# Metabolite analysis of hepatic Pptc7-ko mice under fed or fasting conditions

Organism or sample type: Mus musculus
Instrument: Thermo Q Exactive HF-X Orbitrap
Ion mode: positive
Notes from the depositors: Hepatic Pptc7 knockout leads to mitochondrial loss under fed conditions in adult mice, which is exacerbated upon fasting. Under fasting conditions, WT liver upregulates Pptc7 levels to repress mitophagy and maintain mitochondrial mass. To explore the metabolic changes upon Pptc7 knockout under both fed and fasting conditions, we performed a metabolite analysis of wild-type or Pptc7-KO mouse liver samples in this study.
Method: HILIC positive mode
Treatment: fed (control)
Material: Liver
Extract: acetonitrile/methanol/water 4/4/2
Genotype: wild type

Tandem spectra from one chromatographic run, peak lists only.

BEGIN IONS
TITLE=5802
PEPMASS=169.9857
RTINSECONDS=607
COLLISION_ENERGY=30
169.9859 100
128.0179 19
129.0211 19
110.0074 2
111.0109 1
79.0782 1
89.0335 1
136.0324 1
END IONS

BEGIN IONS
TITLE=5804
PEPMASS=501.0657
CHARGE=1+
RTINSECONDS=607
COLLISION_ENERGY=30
126.0222 100
251.0367 21
END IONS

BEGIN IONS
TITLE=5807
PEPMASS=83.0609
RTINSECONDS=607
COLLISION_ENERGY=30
83.0610 100
56.0502 6
70.9109 1
76.9201 1
END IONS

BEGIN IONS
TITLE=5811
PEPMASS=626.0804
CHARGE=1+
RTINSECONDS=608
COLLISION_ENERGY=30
251.0366 100
126.0221 87
END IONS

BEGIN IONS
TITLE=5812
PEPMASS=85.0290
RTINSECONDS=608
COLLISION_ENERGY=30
85.0290 100
57.0342 11
END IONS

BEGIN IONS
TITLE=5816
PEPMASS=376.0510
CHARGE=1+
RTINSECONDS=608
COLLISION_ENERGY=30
126.0222 100
END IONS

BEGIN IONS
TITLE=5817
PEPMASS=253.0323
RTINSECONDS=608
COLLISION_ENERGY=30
126.0222 100
128.0180 85
128.0258 11
108.0118 4
110.0075 3
END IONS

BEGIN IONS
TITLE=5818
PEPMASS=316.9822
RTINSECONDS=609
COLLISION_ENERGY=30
169.9860 100
211.0125 2
END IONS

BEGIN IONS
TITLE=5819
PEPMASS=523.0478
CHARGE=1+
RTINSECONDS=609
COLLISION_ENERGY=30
148.0040 100
273.0186 7
END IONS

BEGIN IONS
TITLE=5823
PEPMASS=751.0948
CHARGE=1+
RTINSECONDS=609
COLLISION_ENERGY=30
251.0367 100
126.0221 36
376.0512 4
END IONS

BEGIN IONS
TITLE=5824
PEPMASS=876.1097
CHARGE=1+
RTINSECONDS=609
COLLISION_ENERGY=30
251.0367 100
126.0221 24
376.0511 13
501.0658 3
END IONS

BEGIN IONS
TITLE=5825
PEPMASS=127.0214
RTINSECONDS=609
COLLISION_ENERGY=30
109.0150 100
127.0209 42
109.0111 23
109.9993 5
108.0117 3
110.0075 3
END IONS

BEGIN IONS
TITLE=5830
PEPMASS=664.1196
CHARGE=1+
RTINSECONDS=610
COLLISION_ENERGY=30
496.2690 100
495.2656 41
440.2064 35
288.0746 31
289.0780 26
439.2031 21
126.0221 19
552.3319 17
270.0644 9
413.9978 7
271.0676 7
551.3285 5
384.1437 4
383.1405 4
163.9776 4
57.0706 3
252.0532 3
168.0326 2
306.9948 2
127.0254 2
253.0562 2
END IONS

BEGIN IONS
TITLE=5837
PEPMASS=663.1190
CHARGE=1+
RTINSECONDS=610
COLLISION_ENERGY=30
288.0748 100
497.2720 55
496.2692 39
126.0222 39
290.0683 25
270.0641 22
440.2062 16
441.2093 14
495.2650 10
553.3375 9
128.0179 8
252.0540 8
289.0778 8
272.0602 7
439.2025 6
552.3301 5
168.0328 5
384.1432 4
END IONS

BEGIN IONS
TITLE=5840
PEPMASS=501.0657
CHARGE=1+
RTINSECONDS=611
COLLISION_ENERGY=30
126.0222 100
251.0367 21
END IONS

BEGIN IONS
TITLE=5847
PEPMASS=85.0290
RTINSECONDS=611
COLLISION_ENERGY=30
85.0290 100
57.0342 12
END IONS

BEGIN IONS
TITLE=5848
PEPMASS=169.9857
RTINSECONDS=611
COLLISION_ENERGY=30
169.9859 100
86.0606 1
128.0179 1
129.0209 1
58.0658 1
111.0919 1
END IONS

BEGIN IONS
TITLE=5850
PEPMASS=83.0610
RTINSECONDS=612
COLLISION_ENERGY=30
83.0610 100
56.0502 4
END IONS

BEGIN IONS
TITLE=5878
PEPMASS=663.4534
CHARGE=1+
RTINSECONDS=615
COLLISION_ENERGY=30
495.2660 100
439.2033 42
551.3286 13
383.1405 8
57.0706 2
END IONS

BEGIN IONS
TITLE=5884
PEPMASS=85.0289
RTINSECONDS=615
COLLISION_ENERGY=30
85.0290 100
57.0342 11
68.0501 1
END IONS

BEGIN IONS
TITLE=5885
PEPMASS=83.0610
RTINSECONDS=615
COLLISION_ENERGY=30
83.0610 100
56.0502 4
END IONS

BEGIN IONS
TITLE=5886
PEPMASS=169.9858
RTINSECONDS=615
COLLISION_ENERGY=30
169.9859 100
111.0920 5
124.0872 1
END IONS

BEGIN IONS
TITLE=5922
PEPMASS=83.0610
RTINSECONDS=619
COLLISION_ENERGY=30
83.0610 100
56.0502 2
END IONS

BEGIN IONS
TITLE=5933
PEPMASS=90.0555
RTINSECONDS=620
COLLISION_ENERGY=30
90.0555 100
72.0814 85
58.0658 9
70.0658 6
73.0892 5
76.8710 3
50.9741 3
82.9587 3
67.9268 3
END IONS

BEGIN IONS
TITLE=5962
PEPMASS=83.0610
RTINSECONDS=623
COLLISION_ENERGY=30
83.0610 100
56.0502 4
55.0298 1
END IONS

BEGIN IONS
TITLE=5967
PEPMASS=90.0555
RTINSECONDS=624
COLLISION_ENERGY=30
90.0555 100
72.0814 13
80.9534 4
75.0078 4
END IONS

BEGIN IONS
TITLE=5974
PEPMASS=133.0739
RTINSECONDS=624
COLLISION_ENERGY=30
91.0589 100
90.0555 63
133.0739 22
115.0698 5
87.0558 4
88.0592 4
116.0537 3
END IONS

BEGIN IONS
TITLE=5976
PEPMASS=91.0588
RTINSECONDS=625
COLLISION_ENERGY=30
91.0588 100
73.0848 28
65.0392 13
END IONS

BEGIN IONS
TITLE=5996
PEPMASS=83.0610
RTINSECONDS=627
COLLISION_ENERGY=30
83.0610 100
56.0502 5
55.0298 1
END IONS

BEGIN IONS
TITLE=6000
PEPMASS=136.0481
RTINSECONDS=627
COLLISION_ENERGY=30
136.0483 100
119.0354 9
END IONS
